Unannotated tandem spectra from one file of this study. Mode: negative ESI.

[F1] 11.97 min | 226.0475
#m/z	Rel. Int.
61.9897	100
60.0151	33
97.0679	29

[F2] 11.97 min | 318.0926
#m/z	Rel. Int.
171.0014	100
78.9556	66
124.9977	28
197.0167	28
152.9922	23
60.9919	23
124.9946	15
96.9668	10
182.0521	8
181.0200	7
226.0425	5
122.9793	3
168.0439	3
241.0689	3
59.0108	2
95.9609	2
163.0169	1
242.0720	1

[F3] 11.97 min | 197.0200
#m/z	Rel. Int.
59.0123	100
119.0141	39
78.9561	31
76.9630	8
76.9679	8
123.0113	8
136.9299	8
152.9916	8
43.0156	7
96.9579	7
109.0591	7
167.0227	7

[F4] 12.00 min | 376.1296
#m/z	Rel. Int.
155.0452	100
59.0098	50
179.0417	50
119.0210	24
140.0080	24
173.0625	24
88.0366	21
215.9713	21
299.0816	21

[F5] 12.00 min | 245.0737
#m/z	Rel. Int.
59.0141	100
88.0393	80
128.0325	80
59.0077	40
208.9308	40
83.0428	20
125.0262	20
166.9728	20
185.1014	20
44.9958	17
97.0651	17
141.0509	17

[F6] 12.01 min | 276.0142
#m/z	Rel. Int.
124.0054	100
239.9878	75
149.9827	50
164.0326	50
215.9879	50
123.9945	24
232.0133	24
232.0176	24
42.9969	21
102.9432	21
211.9654	21

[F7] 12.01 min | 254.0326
#m/z	Rel. Int.
124.0053	100
79.9549	16
85.0272	4
164.0397	4
129.0170	2
80.9616	1
150.0186	1

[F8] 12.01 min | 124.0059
#m/z	Rel. Int.
61.9865	100
79.9599	11

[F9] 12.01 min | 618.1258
#m/z	Rel. Int.
276.0137	100
239.9920	4
179.0511	2
257.9923	2
129.0170	2
159.0309	2

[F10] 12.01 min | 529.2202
#m/z	Rel. Int.
187.1032	100
439.1134	17
469.1209	17
243.0421	8
115.0369	7
143.0339	7
153.0704	7
260.0717	7
282.0457	7
329.0282	7
394.7229	7

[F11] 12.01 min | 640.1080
#m/z	Rel. Int.
297.9907	100
497.9489	3
252.0038	3
281.0784	3
301.1208	3
442.0235	3
597.0070	3

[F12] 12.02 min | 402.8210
#m/z	Rel. Int.
61.9890	100
101.0237	94
89.0258	82
71.0145	66
73.0290	66
163.0534	66
59.0122	49
61.0175	49
89.0205	49
97.0309	49
103.0304	49
121.0381	49
223.0704	49
73.0266	33
75.0341	33
119.0367	33
179.0591	33
221.0633	33

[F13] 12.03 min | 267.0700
#m/z	Rel. Int.
59.0109	100
74.0043	50
59.0087	24
78.9520	24
87.0011	24
100.9740	21
182.0183	21

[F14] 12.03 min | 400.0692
#m/z	Rel. Int.
61.9865	100
59.0076	1
113.0205	1

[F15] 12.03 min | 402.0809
#m/z	Rel. Int.
61.9855	100
101.0207	46
89.0229	41
71.0119	39
222.0698	30
73.0264	21
97.0279	18
161.0457	18
102.0229	16
59.0099	15
221.0632	14
119.0319	12
162.0479	11
90.0251	11
98.0324	8
113.0251	6
74.0309	5
120.0351	5

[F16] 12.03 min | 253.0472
#m/z	Rel. Int.
61.9885	100
169.0301	20
44.9964	17
80.9187	17

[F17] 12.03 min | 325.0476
#m/z	Rel. Int.
59.0098	100
153.0150	45
113.0190	30
59.0076	15
61.9887	15
98.9973	15
182.9963	15
243.0338	15
141.1193	13
224.9494	13
267.0371	13

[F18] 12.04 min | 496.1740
#m/z	Rel. Int.
154.0583	100
179.0514	4
93.0412	3
101.0221	2
161.0403	2
221.0632	2
89.0216	2
137.0311	2

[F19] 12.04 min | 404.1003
#m/z	Rel. Int.
61.9865	100

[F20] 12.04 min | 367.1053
#m/z	Rel. Int.
59.0134	100
113.0270	23
125.0283	15
187.0428	15
42.9982	7
71.0134	7
99.0160	7
169.0320	7
221.0658	7
57.0363	7
147.0306	7
217.0581	7
307.2146	7

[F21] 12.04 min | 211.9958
#m/z	Rel. Int.
78.9598	100
141.0064	33
63.9698	22
136.0559	22
154.0011	22
63.9608	11
77.0429	11

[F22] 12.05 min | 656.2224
#m/z	Rel. Int.
154.0658	100
179.0575	32
313.9722	25
341.1127	19
119.0324	6
281.0796	6
571.1693	6
596.1179	6
161.0409	5
269.9554	5
331.9656	5
443.1584	5

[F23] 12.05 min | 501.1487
#m/z	Rel. Int.
159.0735	100
179.0493	77
113.0205	23
119.0333	23
161.0402	17
221.0609	17
71.0118	12
87.0076	12
129.0155	12
143.0274	12
149.0425	12
97.0278	6
117.0137	6
219.0483	6
83.0120	5
108.9852	5
167.0363	5
180.0890	5

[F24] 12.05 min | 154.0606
#m/z	Rel. Int.
93.0424	100
40.0172	13
67.0270	13
66.0326	10
80.0352	10
72.0060	7
87.9971	7
84.9961	3
137.0309	3
95.0068	3

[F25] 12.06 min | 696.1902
#m/z	Rel. Int.
61.9865	100
696.1921	100
545.1561	24
161.0544	21
198.0344	21
453.9492	21
678.1418	21

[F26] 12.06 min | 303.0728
#m/z	Rel. Int.
101.0191	100
59.0141	56
71.0106	45
221.0649	36
131.0360	27
73.0263	18
85.0220	18
101.0148	18
41.0057	9
61.9832	9
87.0050	9
98.9945	9
113.0160	9
123.9835	9
138.9972	8
154.0580	8
213.1845	8
240.0790	8

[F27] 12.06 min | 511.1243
#m/z	Rel. Int.
169.0081	100
78.9560	9
138.9861	4
391.0677	4
60.0187	4
119.0275	4
161.0424	4
185.0466	4
356.1299	4

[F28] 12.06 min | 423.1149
#m/z	Rel. Int.
221.0646	100
143.0321	28
101.0218	18
155.0276	16
243.0464	16
97.0262	13
141.0107	13
303.0613	13
161.0416	10
71.0081	6
73.0274	6
179.0527	6
80.9111	3
87.0114	3
241.0230	3
51.0168	3
59.9565	3
137.0192	3

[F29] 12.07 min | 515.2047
#m/z	Rel. Int.
173.0921	100
129.1031	5
161.0401	2
61.9821	1
179.0511	1
221.0649	1

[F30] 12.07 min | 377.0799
#m/z	Rel. Int.
221.0646	100
59.0108	49
119.0316	39
73.0286	29
89.0240	29
113.0173	29
71.0105	20
97.0304	20
161.0452	20
89.0134	10
